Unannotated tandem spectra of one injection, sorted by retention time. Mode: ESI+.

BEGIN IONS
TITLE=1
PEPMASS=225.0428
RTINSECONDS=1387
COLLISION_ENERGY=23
78.084 231
139.850 268
161.041 251
189.950 271
225.043 999
END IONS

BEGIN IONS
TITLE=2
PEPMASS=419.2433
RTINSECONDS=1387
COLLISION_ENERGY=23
56.493 832
59.206 773
64.368 880
67.781 724
68.354 999
68.909 844
69.961 933
72.409 789
101.842 761
148.586 795
313.522 945
END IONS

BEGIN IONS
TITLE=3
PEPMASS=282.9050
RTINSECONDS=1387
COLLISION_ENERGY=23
84.933 870
212.028 999
268.709 972
END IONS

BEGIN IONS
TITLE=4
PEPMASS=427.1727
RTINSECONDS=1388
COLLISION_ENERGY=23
51.971 114
95.046 118
105.945 119
148.806 121
286.041 124
340.219 116
427.174 999
END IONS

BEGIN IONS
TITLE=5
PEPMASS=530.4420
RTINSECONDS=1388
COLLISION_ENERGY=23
71.010 834
130.091 824
130.997 999
133.020 804
234.022 906
277.341 799
283.819 835
298.338 927
380.182 914
411.655 854
END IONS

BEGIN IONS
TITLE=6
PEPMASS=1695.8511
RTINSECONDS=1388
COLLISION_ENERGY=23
176.343 569
202.089 999
205.484 524
233.285 559
238.623 536
358.683 579
448.500 632
466.388 640
503.495 587
541.953 589
608.577 706
743.453 589
1086.144 588
1120.800 705
1145.556 647
1365.086 709
END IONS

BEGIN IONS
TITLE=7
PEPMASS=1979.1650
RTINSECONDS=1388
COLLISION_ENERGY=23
192.213 950
252.780 752
323.922 804
700.247 740
1567.985 999
END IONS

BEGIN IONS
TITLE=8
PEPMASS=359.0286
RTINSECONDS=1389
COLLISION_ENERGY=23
52.950 814
58.892 706
62.994 738
77.981 999
244.011 990
END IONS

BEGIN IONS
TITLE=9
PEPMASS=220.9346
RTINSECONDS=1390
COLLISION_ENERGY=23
90.977 889
95.899 201
203.085 999
END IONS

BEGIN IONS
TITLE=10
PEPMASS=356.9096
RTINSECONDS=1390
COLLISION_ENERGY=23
68.120 712
69.541 741
90.394 620
97.408 656
102.273 686
130.203 886
271.900 797
287.008 999
287.629 639
342.521 752
END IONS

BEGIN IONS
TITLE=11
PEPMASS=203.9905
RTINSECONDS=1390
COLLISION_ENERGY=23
137.819 235
151.046 232
203.991 999
END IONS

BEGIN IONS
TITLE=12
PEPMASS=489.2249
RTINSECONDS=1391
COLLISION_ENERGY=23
68.032 53
140.878 54
148.117 52
400.985 55
420.913 68
438.434 70
458.854 55
489.224 999
END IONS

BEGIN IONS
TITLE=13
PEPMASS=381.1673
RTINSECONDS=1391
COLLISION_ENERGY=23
138.943 67
181.173 70
233.283 61
319.916 62
381.167 999
END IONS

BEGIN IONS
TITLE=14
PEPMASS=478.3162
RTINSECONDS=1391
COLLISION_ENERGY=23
51.993 916
296.118 880
304.210 999
446.081 849
END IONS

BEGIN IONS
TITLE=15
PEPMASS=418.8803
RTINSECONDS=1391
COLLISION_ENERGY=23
68.998 876
92.906 723
96.027 868
137.923 713
153.156 769
237.154 743
342.210 832
350.894 999
END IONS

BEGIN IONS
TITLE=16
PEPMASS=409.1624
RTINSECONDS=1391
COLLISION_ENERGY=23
244.935 237
282.098 236
318.793 387
325.653 279
409.162 999
END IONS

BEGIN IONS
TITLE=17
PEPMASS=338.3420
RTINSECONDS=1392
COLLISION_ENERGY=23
119.951 325
143.902 388
202.020 404
249.063 432
317.203 353
338.341 999
END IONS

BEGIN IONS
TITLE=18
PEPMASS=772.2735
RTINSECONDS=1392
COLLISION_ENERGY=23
80.948 824
143.033 589
195.199 553
226.888 570
231.262 643
271.832 519
295.105 999
430.398 582
597.816 784
END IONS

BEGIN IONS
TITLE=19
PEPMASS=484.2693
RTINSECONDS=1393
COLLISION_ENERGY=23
129.117 415
159.154 447
249.149 438
385.957 444
438.240 378
467.216 437
484.275 999
END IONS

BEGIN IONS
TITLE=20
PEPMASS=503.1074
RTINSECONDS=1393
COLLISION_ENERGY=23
146.141 253
149.045 259
169.844 227
221.083 261
281.051 485
292.076 218
296.734 229
299.062 799
344.976 310
415.037 999
END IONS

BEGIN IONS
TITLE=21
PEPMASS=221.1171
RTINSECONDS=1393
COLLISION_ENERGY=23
90.977 454
154.068 83
172.957 72
221.117 999
END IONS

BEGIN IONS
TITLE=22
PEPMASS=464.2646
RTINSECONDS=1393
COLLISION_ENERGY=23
64.973 999
67.086 873
76.071 877
95.856 924
111.938 993
165.901 939
206.163 993
333.882 976
372.784 943
END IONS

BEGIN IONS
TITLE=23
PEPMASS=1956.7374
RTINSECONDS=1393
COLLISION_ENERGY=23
189.073 708
220.352 708
244.182 693
257.470 768
321.046 746
458.560 729
465.433 741
471.971 779
542.978 815
546.055 790
902.178 920
945.350 862
1184.762 878
1255.454 999
1441.766 886
1895.803 869
END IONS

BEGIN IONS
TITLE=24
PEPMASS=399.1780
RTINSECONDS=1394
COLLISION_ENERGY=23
143.101 27
143.188 27
198.981 25
234.985 25
373.359 24
399.178 999
END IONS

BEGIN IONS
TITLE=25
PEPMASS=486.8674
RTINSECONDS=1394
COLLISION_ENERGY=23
55.994 912
99.982 982
104.003 928
112.964 858
163.161 999
350.893 878
379.028 885
409.881 868
443.323 917
463.294 987
END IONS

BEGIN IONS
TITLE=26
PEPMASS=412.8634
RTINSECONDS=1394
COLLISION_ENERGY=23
150.979 550
202.066 999
262.141 620
282.905 613
332.226 595
332.300 693
333.127 628
349.665 595
377.993 560
END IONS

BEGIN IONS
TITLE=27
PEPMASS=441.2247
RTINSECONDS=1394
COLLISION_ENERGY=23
55.899 42
82.078 38
252.291 40
252.857 39
283.746 39
420.763 43
441.224 999
END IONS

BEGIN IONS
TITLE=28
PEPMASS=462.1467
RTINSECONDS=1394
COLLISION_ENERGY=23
87.927 466
176.919 572
202.066 999
238.043 510
242.722 459
END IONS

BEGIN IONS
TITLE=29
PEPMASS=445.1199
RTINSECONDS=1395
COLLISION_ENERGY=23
65.886 892
96.086 755
107.031 733
167.936 746
197.209 891
225.161 915
276.870 999
END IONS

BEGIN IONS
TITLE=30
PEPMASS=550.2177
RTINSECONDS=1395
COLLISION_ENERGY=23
70.081 808
155.104 832
161.207 876
229.850 776
420.198 999
END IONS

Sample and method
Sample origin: Homo sapiens
Mass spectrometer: Thermo Orbitrap Exploris 240
Treatment: mock infection
Strain: HFF-hTERT fibroblasts
Material: cultured fibroblast cells
Time: 72 hours post infection
This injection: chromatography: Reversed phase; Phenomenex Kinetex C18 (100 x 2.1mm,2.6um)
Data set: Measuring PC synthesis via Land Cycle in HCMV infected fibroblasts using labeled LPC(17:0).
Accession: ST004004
